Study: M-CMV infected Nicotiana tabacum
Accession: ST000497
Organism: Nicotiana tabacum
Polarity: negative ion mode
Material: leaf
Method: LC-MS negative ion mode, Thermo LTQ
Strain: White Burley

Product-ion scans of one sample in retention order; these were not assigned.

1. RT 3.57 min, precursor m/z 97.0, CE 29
<pre>
52.7; 4
96.8; 100
</pre>

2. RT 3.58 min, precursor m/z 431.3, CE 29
<pre>
124.8; 6
169.1; 1
187.0; 90
188.0; 8
243.1; 1
261.2; 100
262.2; 10
</pre>

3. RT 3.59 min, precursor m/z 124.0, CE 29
<pre>
59.9; 6
61.7; 100
79.6; 81
90.8; 3
91.8; 9
92.9; 3
103.8; 8
104.8; 25
108.1; 2
123.9; 38
</pre>

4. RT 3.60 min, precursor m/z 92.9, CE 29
<pre>
90.9; 1
92.8; 100
</pre>

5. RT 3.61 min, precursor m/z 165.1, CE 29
<pre>
73.9; 21
74.9; 23
101.8; 20
120.9; 37
132.8; 34
135.9; 22
136.9; 95
146.8; 100
148.8; 44
165.0; 32
</pre>

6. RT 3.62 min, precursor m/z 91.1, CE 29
<pre>
72.0; 1
90.8; 100
</pre>

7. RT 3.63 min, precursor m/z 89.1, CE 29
<pre>
76.0; 1
88.7; 100
</pre>

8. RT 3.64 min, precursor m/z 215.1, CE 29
<pre>
92.9; 3
125.0; 100
125.9; 8
168.8; 18
169.9; 3
170.9; 8
179.0; 2
187.0; 87
188.0; 9
197.2; 2
</pre>

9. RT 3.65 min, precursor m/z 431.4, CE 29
<pre>
125.0; 5
169.0; 2
186.9; 85
188.0; 7
243.2; 2
261.1; 100
262.2; 11
</pre>

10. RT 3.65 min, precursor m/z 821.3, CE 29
<pre>
517.3; 2
666.4; 4
698.3; 100
789.3; 11
790.5; 1
803.4; 6
</pre>

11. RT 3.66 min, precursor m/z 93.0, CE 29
<pre>
61.9; 1
92.8; 100
</pre>

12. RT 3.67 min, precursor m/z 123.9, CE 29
<pre>
59.7; 8
61.8; 100
79.6; 91
90.8; 4
91.8; 9
103.9; 6
104.8; 23
105.8; 4
108.7; 3
123.9; 74
</pre>

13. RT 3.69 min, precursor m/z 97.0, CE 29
<pre>
52.8; 3
96.7; 100
</pre>

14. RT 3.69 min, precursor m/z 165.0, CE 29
<pre>
74.0; 20
92.9; 22
100.9; 20
101.9; 20
120.9; 26
132.8; 42
137.0; 100
146.8; 89
148.7; 47
164.8; 24
</pre>

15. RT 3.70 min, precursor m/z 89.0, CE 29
<pre>
74.9; 1
88.7; 100
</pre>

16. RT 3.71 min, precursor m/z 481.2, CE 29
<pre>
173.0; 8
307.2; 8
449.2; 100
450.3; 20
</pre>

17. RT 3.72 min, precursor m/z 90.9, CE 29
<pre>
89.9; 18
90.9; 100
</pre>

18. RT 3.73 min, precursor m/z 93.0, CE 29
<pre>
59.9; 1
60.9; 1
62.0; 1
92.7; 100
</pre>

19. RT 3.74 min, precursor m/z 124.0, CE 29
<pre>
59.9; 5
61.8; 100
79.6; 83
90.8; 7
92.9; 4
94.8; 3
103.7; 6
104.7; 24
105.8; 7
123.9; 44
</pre>

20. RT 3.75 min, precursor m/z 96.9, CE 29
<pre>
52.7; 3
96.8; 100
</pre>

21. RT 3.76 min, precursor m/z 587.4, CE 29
<pre>
173.1; 3
186.9; 8
261.2; 4
399.2; 2
417.2; 100
418.3; 20
431.2; 38
432.4; 11
569.3; 11
570.4; 4
</pre>

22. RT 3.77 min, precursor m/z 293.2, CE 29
<pre>
110.9; 40
124.8; 100
173.1; 11
187.1; 32
208.2; 7
215.1; 14
249.0; 8
260.9; 7
262.3; 37
284.2; 14
</pre>

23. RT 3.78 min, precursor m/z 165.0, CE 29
<pre>
73.8; 20
92.9; 20
100.9; 22
120.8; 32
132.9; 30
135.9; 20
136.9; 96
146.9; 100
148.9; 49
164.8; 21
</pre>

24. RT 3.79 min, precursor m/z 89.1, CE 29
<pre>
87.9; 13
88.8; 100
</pre>

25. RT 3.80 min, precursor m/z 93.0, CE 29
<pre>
61.0; 1
72.9; 1
92.8; 100
</pre>

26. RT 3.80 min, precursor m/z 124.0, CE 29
<pre>
60.7; 3
61.7; 100
79.7; 86
90.8; 5
91.9; 8
92.8; 5
104.0; 9
104.9; 22
106.0; 2
123.8; 42
</pre>

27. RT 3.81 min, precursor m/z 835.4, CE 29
<pre>
712.4; 3
771.4; 20
772.5; 5
803.4; 100
804.4; 19
</pre>

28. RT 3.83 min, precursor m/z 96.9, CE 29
<pre>
52.7; 2
96.6; 100
</pre>

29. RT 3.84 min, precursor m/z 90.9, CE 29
<pre>
71.0; 1
72.9; 1
74.9; 1
90.8; 100
</pre>

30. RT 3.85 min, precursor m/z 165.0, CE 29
<pre>
73.8; 29
74.9; 21
100.8; 22
120.9; 37
132.8; 32
135.8; 29
136.8; 100
146.8; 91
148.9; 55
165.0; 32
</pre>

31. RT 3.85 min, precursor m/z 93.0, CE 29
<pre>
59.9; 1
92.8; 100
</pre>

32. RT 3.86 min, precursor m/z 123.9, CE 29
<pre>
59.8; 9
61.7; 100
79.1; 19
79.7; 74
91.9; 10
92.9; 4
103.7; 11
104.9; 19
105.9; 5
123.9; 53
</pre>

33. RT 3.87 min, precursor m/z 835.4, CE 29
<pre>
712.3; 4
713.5; 3
727.3; 6
728.3; 2
759.4; 1
771.4; 29
772.5; 16
803.4; 100
804.4; 42
</pre>

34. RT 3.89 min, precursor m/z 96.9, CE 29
<pre>
52.7; 3
96.8; 100
</pre>

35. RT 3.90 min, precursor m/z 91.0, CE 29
<pre>
75.9; 1
90.8; 100
</pre>

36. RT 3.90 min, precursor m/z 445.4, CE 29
<pre>
138.9; 14
183.0; 7
187.0; 84
201.0; 100
202.0; 10
215.1; 7
261.1; 99
262.1; 11
275.1; 95
276.2; 13
</pre>

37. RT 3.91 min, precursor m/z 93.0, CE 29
<pre>
65.0; 1
92.7; 100
</pre>

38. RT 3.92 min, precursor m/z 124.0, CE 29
<pre>
59.9; 7
61.7; 100
79.5; 100
90.9; 5
91.9; 2
92.9; 3
96.8; 1
103.9; 7
104.8; 18
123.8; 43
</pre>

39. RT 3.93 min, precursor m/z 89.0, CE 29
<pre>
87.7; 17
88.7; 100
</pre>

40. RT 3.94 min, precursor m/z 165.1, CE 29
<pre>
74.8; 15
92.8; 17
102.0; 17
121.0; 23
132.9; 25
136.0; 22
136.9; 60
146.8; 67
148.9; 100
165.0; 36
</pre>

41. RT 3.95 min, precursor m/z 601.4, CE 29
<pre>
187.0; 8
243.1; 2
261.1; 5
413.3; 2
431.2; 100
432.2; 20
583.4; 8
584.5; 3
</pre>

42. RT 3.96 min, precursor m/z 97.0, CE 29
<pre>
52.6; 3
96.7; 100
</pre>

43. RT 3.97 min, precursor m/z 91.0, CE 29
<pre>
89.8; 14
90.9; 100
</pre>

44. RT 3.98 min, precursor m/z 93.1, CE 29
<pre>
61.0; 1
61.9; 1
92.8; 100
</pre>

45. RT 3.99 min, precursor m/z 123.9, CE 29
<pre>
59.7; 3
60.7; 3
61.7; 100
79.7; 76
80.9; 2
90.7; 10
91.7; 7
104.0; 7
104.9; 18
123.8; 39
</pre>

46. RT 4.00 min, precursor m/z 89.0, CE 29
<pre>
58.9; 1
88.8; 100
</pre>

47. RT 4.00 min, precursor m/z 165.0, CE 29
<pre>
73.8; 18
74.8; 25
101.0; 20
120.8; 32
132.9; 32
136.0; 25
137.0; 93
146.8; 100
148.8; 57
164.9; 27
</pre>

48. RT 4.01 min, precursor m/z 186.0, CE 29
<pre>
92.8; 17
115.9; 20
123.9; 45
124.9; 31
140.9; 41
147.0; 28
148.0; 36
165.9; 35
167.0; 100
168.0; 37
</pre>

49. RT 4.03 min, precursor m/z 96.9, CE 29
<pre>
52.8; 3
96.7; 100
</pre>

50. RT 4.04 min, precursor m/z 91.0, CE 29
<pre>
72.9; 1
90.8; 100
</pre>

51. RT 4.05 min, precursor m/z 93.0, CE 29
<pre>
61.0; 1
64.0; 1
72.0; 1
92.8; 100
</pre>

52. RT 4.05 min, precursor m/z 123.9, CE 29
<pre>
59.9; 5
61.8; 100
79.3; 46
79.9; 32
90.8; 7
91.7; 5
92.8; 3
103.9; 6
104.8; 22
123.8; 64
</pre>

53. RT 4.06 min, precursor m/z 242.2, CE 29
<pre>
181.0; 68
182.1; 8
198.0; 1
224.3; 7
225.0; 100
226.0; 14
</pre>

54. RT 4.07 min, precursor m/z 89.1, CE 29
<pre>
87.9; 16
88.8; 100
</pre>

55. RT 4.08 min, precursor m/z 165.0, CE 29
<pre>
73.8; 26
74.8; 30
92.9; 26
120.9; 37
132.9; 44
136.0; 26
136.9; 88
146.9; 100
148.9; 73
164.9; 33
</pre>

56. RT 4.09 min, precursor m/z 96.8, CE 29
<pre>
52.8; 4
96.8; 100
</pre>

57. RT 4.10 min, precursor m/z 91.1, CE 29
<pre>
59.0; 1
76.0; 1
89.0; 1
90.8; 100
</pre>

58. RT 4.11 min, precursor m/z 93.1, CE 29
<pre>
73.9; 1
92.7; 100
</pre>

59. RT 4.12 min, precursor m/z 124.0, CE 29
<pre>
59.8; 7
60.6; 3
61.8; 100
79.6; 93
90.7; 5
92.9; 5
103.8; 7
104.9; 25
105.9; 6
123.9; 62
</pre>

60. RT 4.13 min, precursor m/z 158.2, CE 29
<pre>
157.0; 5
158.1; 100
</pre>

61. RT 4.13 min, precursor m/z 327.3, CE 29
<pre>
171.0; 100
172.0; 9
201.1; 19
209.1; 5
211.0; 10
229.1; 23
239.1; 11
291.2; 26
308.4; 6
309.3; 18
</pre>

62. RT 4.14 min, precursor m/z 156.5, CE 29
<pre>
155.2; 6
156.1; 100
</pre>

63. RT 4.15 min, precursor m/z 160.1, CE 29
<pre>
159.0; 100
160.1; 14
</pre>

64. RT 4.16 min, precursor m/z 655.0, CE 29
<pre>
327.2; 100
</pre>

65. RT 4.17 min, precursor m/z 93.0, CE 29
<pre>
62.1; 1
73.9; 1
92.7; 100
</pre>

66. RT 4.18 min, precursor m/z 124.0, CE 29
<pre>
59.9; 6
61.7; 100
79.1; 22
79.7; 52
90.6; 10
92.8; 4
96.7; 3
103.8; 6
104.9; 18
123.8; 65
</pre>

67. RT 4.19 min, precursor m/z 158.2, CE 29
<pre>
157.1; 15
158.1; 100
</pre>

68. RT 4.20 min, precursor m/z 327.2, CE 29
<pre>
171.0; 100
172.0; 7
201.1; 13
211.1; 19
221.0; 9
229.1; 44
239.0; 13
291.2; 52
292.3; 9
309.3; 31
</pre>

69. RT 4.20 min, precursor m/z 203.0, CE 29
<pre>
72.7; 16
74.7; 100
75.8; 2
156.9; 22
158.0; 4
158.8; 4
176.0; 1
184.0; 1
185.0; 2
203.1; 25
</pre>

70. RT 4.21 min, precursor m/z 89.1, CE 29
<pre>
74.9; 1
88.8; 100
</pre>

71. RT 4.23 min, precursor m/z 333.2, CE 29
<pre>
201.2; 30
219.2; 29
245.9; 26
269.2; 15
271.3; 60
272.3; 18
287.2; 63
288.2; 18
315.2; 100
316.1; 17
</pre>

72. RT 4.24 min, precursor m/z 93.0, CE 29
<pre>
60.9; 1
92.7; 100
</pre>

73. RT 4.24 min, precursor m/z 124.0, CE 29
<pre>
59.8; 5
61.7; 100
79.6; 78
91.0; 6
91.8; 3
92.7; 3
104.0; 8
104.9; 19
106.0; 3
124.0; 66
</pre>

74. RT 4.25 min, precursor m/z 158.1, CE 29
<pre>
157.2; 23
158.0; 100
</pre>

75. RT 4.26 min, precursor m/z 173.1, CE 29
<pre>
110.9; 2
127.0; 100
128.0; 10
129.0; 5
153.9; 15
155.0; 7
156.1; 1
173.0; 94
</pre>

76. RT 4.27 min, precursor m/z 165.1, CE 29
<pre>
73.8; 18
74.9; 17
101.9; 20
120.9; 27
132.9; 28
135.9; 25
137.0; 100
146.8; 71
148.7; 52
164.9; 29
</pre>

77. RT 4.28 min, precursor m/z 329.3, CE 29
<pre>
144.9; 4
183.0; 44
184.0; 4
195.0; 10
213.2; 4
292.4; 2
293.4; 11
309.4; 3
311.3; 100
312.4; 19
</pre>

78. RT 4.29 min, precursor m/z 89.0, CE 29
<pre>
87.7; 14
88.8; 100
</pre>

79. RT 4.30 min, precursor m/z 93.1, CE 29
<pre>
91.9; 3
92.7; 100
</pre>

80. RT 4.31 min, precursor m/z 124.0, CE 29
<pre>
59.9; 7
61.3; 27
61.9; 100
79.2; 29
79.8; 75
90.7; 10
92.0; 8
103.9; 11
104.8; 17
123.7; 69
</pre>

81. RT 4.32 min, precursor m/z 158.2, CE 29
<pre>
157.0; 19
158.1; 100
</pre>

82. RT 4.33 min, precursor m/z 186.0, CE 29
<pre>
91.9; 28
92.9; 18
123.9; 37
125.0; 47
140.9; 30
147.0; 50
148.0; 30
165.9; 32
166.8; 100
167.9; 44
</pre>

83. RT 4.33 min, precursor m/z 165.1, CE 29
<pre>
73.8; 14
74.8; 17
92.9; 19
101.8; 20
120.8; 29
132.9; 23
136.7; 100
147.0; 66
148.8; 46
164.7; 23
</pre>

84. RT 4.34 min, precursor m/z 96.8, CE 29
<pre>
52.6; 5
96.8; 100
</pre>

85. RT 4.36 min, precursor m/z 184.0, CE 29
<pre>
88.9; 57
90.9; 26
120.9; 29
138.8; 40
139.9; 31
140.8; 31
146.0; 43
147.1; 19
164.9; 71
165.9; 100
</pre>

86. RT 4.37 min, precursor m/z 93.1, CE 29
<pre>
60.9; 1
72.9; 1
92.7; 100
</pre>

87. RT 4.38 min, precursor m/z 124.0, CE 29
<pre>
59.7; 7
61.8; 100
79.5; 84
90.7; 4
91.9; 6
92.9; 2
96.9; 2
103.7; 4
104.8; 18
123.8; 61
</pre>

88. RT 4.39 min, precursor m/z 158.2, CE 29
<pre>
157.0; 21
158.1; 100
</pre>

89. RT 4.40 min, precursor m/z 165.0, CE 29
<pre>
73.6; 32
74.8; 23
101.9; 31
120.9; 42
132.9; 29
135.9; 31
137.0; 100
146.8; 95
148.9; 69
164.9; 33
</pre>

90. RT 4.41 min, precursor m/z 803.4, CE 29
<pre>
727.5; 2
728.4; 1
771.3; 100
772.3; 28
</pre>

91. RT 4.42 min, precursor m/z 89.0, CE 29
<pre>
87.8; 16
88.9; 100
</pre>

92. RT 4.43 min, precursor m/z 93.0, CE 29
<pre>
64.9; 1
73.1; 1
92.8; 100
</pre>

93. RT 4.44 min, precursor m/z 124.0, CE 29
<pre>
59.8; 2
61.8; 100
79.7; 76
90.8; 10
92.8; 2
103.7; 6
104.9; 19
105.9; 3
108.8; 4
123.8; 66
</pre>

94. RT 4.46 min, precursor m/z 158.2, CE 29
<pre>
113.0; 1
114.9; 1
158.0; 100
</pre>

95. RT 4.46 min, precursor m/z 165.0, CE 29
<pre>
74.8; 22
100.9; 21
101.8; 21
120.9; 29
133.0; 36
135.9; 22
136.9; 100
147.0; 88
148.9; 50
165.0; 32
</pre>

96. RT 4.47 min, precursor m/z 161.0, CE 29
<pre>
72.7; 33
88.8; 27
96.9; 20
100.9; 33
112.9; 29
116.8; 100
131.0; 57
132.8; 63
142.8; 18
160.9; 32
</pre>

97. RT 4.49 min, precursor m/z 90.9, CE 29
<pre>
72.9; 1
76.9; 1
88.9; 1
90.7; 100
</pre>

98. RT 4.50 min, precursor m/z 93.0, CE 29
<pre>
61.9; 1
72.9; 1
92.8; 100
</pre>

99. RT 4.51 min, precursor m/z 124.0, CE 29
<pre>
59.4; 4
61.7; 100
79.6; 97
81.0; 4
90.8; 7
91.8; 7
93.0; 3
104.9; 22
105.8; 6
123.9; 75
</pre>

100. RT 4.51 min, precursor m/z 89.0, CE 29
<pre>
87.8; 16
88.8; 100
</pre>

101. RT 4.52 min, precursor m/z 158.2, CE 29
<pre>
113.0; 1
114.9; 1
158.0; 100
</pre>

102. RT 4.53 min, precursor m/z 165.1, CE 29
<pre>
73.8; 34
74.8; 34
100.9; 28
120.8; 30
132.9; 52
136.1; 54
136.9; 100
146.8; 88
148.9; 81
165.0; 38
</pre>

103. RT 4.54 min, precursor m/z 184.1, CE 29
<pre>
88.8; 59
90.8; 33
120.8; 54
132.9; 21
138.9; 46
140.9; 31
145.9; 31
146.9; 23
164.9; 87
165.9; 100
</pre>

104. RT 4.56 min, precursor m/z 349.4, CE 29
<pre>
189.1; 1
207.1; 3
251.1; 7
269.2; 1
287.1; 7
305.1; 4
313.2; 11
314.2; 2
331.2; 100
332.3; 22
</pre>

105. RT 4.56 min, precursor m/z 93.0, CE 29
<pre>
72.0; 1
73.9; 1
92.7; 100
</pre>

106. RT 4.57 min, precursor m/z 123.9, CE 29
<pre>
59.7; 4
61.7; 100
79.0; 14
79.7; 49
90.8; 8
92.0; 4
103.9; 9
104.8; 22
106.0; 6
123.9; 47
</pre>

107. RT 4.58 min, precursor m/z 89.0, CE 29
<pre>
87.8; 15
88.8; 100
</pre>

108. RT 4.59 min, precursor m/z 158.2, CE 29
<pre>
114.8; 2
139.0; 1
141.0; 1
143.0; 1
158.1; 100
</pre>

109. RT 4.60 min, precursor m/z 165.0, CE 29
<pre>
73.8; 20
74.6; 23
100.9; 24
120.8; 32
132.9; 42
136.0; 26
136.8; 100
146.9; 93
149.0; 59
165.0; 39
</pre>

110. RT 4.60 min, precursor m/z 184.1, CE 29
<pre>
88.8; 57
119.8; 18
120.8; 21
138.8; 49
139.8; 21
140.9; 40
146.0; 20
147.0; 17
164.9; 56
166.1; 100
</pre>

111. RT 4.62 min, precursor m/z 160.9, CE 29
<pre>
58.7; 20
72.7; 35
88.6; 25
96.9; 20
100.8; 22
112.8; 28
114.8; 25
116.9; 100
130.9; 58
132.7; 75
</pre>

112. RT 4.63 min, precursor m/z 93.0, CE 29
<pre>
91.7; 4
92.7; 100
</pre>

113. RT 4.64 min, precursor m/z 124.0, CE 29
<pre>
59.8; 7
61.8; 100
79.0; 9
79.7; 50
90.7; 6
92.8; 4
96.8; 4
103.8; 5
104.9; 18
123.8; 66
</pre>

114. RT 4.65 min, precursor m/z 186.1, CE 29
<pre>
90.9; 24
91.9; 26
123.9; 38
125.0; 50
140.9; 43
147.0; 46
147.9; 42
166.0; 38
167.0; 100
167.9; 47
</pre>

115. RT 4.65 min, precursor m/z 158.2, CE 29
<pre>
111.9; 1
113.0; 1
114.9; 2
158.0; 100
</pre>

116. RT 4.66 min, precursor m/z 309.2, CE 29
<pre>
211.0; 14
291.2; 100
292.2; 2
</pre>

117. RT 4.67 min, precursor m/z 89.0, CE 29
<pre>
87.7; 14
88.8; 100
</pre>

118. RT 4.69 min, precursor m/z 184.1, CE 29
<pre>
88.8; 41
114.9; 17
120.9; 36
139.0; 36
140.0; 23
140.9; 46
145.9; 22
146.9; 19
164.8; 76
165.9; 100
</pre>
